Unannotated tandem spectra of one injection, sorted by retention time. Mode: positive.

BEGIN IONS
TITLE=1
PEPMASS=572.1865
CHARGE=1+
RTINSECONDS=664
563.0415 3
523.0502 100
375.1662 13
374.1885 8
373.0739 14
END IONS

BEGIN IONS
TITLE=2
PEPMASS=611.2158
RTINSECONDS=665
594.3368 100
593.4578 64
578.1122 20
575.2596 19
567.0863 21
555.4565 22
553.1939 29
535.1847 13
529.2226 10
519.3004 10
517.1353 10
499.4274 23
497.2695 13
495.5290 12
468.0891 12
365.0924 10
356.1112 64
355.1625 16
340.8628 11
327.1024 10
314.1423 11
265.2621 10
END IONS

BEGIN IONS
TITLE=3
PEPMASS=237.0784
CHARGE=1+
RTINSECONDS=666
219.2065 95
218.2376 37
209.2087 12
207.2160 6
201.1766 6
196.0557 11
191.2419 10
179.1197 17
177.0955 22
171.1185 33
163.1604 5
131.9894 12
126.9374 3
123.0689 10
109.0927 4
105.1234 7
104.0204 100
73.1065 3
END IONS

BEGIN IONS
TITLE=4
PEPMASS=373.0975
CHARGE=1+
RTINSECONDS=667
357.0675 100
341.0331 4
301.0588 6
287.0065 70
286.0093 12
285.0096 17
283.0489 12
281.0526 3
270.9749 3
268.9960 71
268.0005 10
266.9989 14
149.0444 3
END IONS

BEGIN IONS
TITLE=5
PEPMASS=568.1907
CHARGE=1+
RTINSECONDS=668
505.5653 6
423.1447 6
415.0374 15
385.7944 5
359.0269 9
355.0703 100
341.0148 9
326.9534 6
313.2276 6
299.0616 24
285.0088 10
284.2945 80
281.0509 70
267.0005 10
266.9759 7
248.9729 6
246.0238 6
237.2831 6
237.0795 72
223.0635 28
149.0445 13
99.9543 5
END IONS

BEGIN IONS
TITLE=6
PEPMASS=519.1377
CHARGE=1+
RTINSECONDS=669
415.0364 22
359.0284 8
344.9763 15
341.0171 16
326.9655 23
299.0619 38
281.0511 100
225.0424 5
223.0643 7
221.0843 17
167.0558 3
149.0447 43
147.0656 25
END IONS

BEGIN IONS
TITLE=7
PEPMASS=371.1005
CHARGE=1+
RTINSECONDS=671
355.0699 100
339.0386 5
299.0614 5
285.0095 96
281.0509 13
268.9784 3
266.9988 95
149.0448 7
END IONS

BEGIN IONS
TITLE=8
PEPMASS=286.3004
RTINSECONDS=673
284.7307 100
103.1345 5
END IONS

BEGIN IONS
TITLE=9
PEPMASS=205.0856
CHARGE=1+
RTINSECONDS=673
183.8185 37
175.2110 43
166.1220 43
159.8392 44
149.1326 100
135.1164 71
END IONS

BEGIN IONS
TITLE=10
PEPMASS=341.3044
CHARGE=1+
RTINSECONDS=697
285.2932 100
267.2529 48
249.2669 13
193.2078 3
179.1705 4
165.1738 5
137.1091 15
125.1208 6
123.1063 24
111.1132 20
109.1186 30
99.1099 3
97.1075 36
95.1042 37
85.1179 11
81.1134 24
END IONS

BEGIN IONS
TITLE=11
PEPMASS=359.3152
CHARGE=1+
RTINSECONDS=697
341.3067 21
318.8546 21
289.0048 29
287.0078 19
274.9099 24
270.9984 24
268.9930 16
234.2255 14
227.7696 16
214.0302 15
197.1177 14
194.0517 13
190.8659 14
133.1244 12
128.9532 100
118.8895 15
109.1012 17
98.8922 13
92.0013 15
END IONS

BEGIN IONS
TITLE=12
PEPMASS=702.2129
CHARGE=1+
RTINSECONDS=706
429.0891 11
371.1009 6
359.0287 19
355.0699 100
341.0174 46
299.0613 13
297.0818 3
285.0094 17
281.0511 34
266.9988 18
225.0439 7
223.0637 30
207.0325 6
149.0444 9
END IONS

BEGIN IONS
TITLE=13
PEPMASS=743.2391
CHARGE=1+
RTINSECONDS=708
726.9110 31
725.8956 57
725.2060 41
700.2161 48
698.6996 47
687.5155 77
685.7076 44
683.3418 61
670.8684 29
661.0964 45
658.1349 58
645.4522 37
631.2144 29
623.5144 30
603.6346 32
565.3948 100
564.5916 45
525.2147 29
524.3286 41
521.0584 53
346.4132 49
260.2303 43
END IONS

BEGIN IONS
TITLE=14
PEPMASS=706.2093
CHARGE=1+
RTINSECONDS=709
671.1656 100
670.5230 17
669.5785 8
655.0582 14
449.1282 44
448.1359 31
447.1331 61
446.2439 12
433.1956 35
432.0674 18
431.1648 25
430.1373 10
375.1234 18
374.1510 13
373.1097 27
371.1434 8
359.0638 9
357.1443 11
299.1609 9
225.0895 12
224.0632 8
223.0981 12
END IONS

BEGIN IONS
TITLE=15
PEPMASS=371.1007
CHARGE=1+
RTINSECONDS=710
355.0698 100
339.0378 4
299.0617 4
285.0094 97
281.0507 13
268.9781 5
266.9987 97
149.0447 7
END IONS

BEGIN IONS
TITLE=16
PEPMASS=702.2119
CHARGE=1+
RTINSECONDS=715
429.0894 12
371.1012 6
359.0292 20
355.0701 100
341.0176 52
299.0620 17
297.0822 4
285.0096 20
281.0512 34
266.9991 17
225.0440 7
223.0634 29
207.0318 5
149.0450 8
147.0659 4
END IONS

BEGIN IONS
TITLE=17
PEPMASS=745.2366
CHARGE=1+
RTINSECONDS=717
728.6749 63
727.7055 100
726.9904 55
700.5623 16
686.5085 38
685.5079 25
669.2977 28
663.0192 20
660.2393 57
659.2922 45
645.5618 12
634.2239 13
626.6192 12
559.1824 19
510.0432 14
488.3577 16
333.1650 24
328.1591 21
306.2719 17
301.3340 26
299.0077 13
221.2658 14
END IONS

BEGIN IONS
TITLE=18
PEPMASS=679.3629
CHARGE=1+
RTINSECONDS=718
663.4705 11
662.4675 67
661.3790 26
643.5589 8
637.3574 4
635.9205 7
635.1645 6
622.2755 7
621.3075 100
620.5251 8
619.4029 8
598.1315 10
597.2424 6
595.0867 3
594.4155 10
567.1009 4
564.9728 5
563.5446 5
560.5076 17
552.5739 4
517.5239 4
500.3333 5
END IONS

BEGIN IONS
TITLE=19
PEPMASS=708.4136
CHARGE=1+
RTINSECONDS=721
673.7422 100
654.3550 66
623.2658 72
479.9160 61
453.0952 73
368.1464 72
311.7867 63
281.0233 64
275.1221 65
265.2815 72
130.9891 60
END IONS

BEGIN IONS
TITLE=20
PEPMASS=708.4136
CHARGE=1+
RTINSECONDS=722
691.6784 8
690.6559 9
672.9503 5
652.3006 4
648.7996 3
629.7202 3
626.3171 5
622.3087 100
621.4007 56
END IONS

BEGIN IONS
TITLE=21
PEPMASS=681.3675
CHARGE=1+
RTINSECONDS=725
672.7646 7
663.4395 8
640.3049 9
639.1688 24
625.1509 24
623.4110 8
622.3218 100
621.3237 47
620.5595 12
618.4453 4
609.2967 6
569.4342 4
565.3677 4
561.4129 6
556.4990 4
527.5519 4
520.3712 5
518.5991 10
501.4707 6
500.4990 14
475.4056 8
356.1504 4
END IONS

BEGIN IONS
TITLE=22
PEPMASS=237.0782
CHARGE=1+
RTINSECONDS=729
227.0972 11
220.2414 4
219.2445 100
209.0134 9
201.0971 4
190.9934 11
181.1778 9
177.1293 20
176.0895 8
173.1783 7
171.1328 12
158.9956 10
157.0997 6
155.1773 3
140.1481 4
138.1047 5
132.9617 4
121.1037 5
89.1013 14
END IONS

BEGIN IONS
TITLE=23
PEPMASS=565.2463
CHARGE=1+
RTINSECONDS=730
509.1459 100
453.0489 6
335.1426 18
279.0891 5
271.1915 11
241.1642 4
215.2014 4
END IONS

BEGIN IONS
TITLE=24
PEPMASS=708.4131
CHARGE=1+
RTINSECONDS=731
697.2564 12
691.4406 14
690.5891 26
687.5979 10
674.5773 8
673.6032 6
670.9289 6
664.8309 5
649.8271 13
641.8477 8
626.4485 8
625.3745 4
623.3483 22
622.3874 100
621.3871 84
619.3790 11
585.6965 5
577.0173 4
425.6705 10
371.3534 10
356.1929 12
263.1047 6
END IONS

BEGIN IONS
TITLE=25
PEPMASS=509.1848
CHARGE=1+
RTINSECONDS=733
460.0919 16
453.7399 3
453.0742 100
397.0322 5
279.0943 9
237.0584 3
223.0404 14
END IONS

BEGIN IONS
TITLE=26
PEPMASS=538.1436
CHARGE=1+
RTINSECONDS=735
536.3415 6
509.1544 7
502.8416 5
478.8696 12
477.2716 100
419.8511 6
379.1866 7
374.7137 8
316.0262 6
283.0494 7
282.2802 7
167.9796 37
104.1065 18
98.8950 5
END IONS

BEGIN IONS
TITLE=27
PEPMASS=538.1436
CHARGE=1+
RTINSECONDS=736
521.0380 100
519.4990 8
505.1881 8
480.2423 4
479.3111 5
478.0930 4
477.2744 46
452.8943 7
168.0540 4
END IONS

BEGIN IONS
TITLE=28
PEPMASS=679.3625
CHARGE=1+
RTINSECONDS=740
664.8202 6
663.1376 4
662.4636 100
661.4504 51
644.5219 5
635.0626 8
621.3434 13
620.2816 5
619.3311 17
616.9786 5
597.1949 7
594.7183 5
594.0706 20
533.0090 4
491.1049 9
417.0466 3
319.3307 4
END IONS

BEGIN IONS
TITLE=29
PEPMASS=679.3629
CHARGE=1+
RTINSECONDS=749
668.5356 4
662.4512 100
661.4786 59
646.4554 3
643.3686 9
635.0624 7
623.3455 4
621.3633 20
619.2769 11
618.4174 4
616.5093 4
612.7867 4
597.1288 5
594.0765 14
421.3206 11
319.3331 5
292.2276 4
END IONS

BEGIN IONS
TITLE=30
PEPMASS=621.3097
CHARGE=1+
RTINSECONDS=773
621.3179 59
591.2985 4
565.2537 100
509.1905 16
377.0952 5
END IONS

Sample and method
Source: Homo sapiens
This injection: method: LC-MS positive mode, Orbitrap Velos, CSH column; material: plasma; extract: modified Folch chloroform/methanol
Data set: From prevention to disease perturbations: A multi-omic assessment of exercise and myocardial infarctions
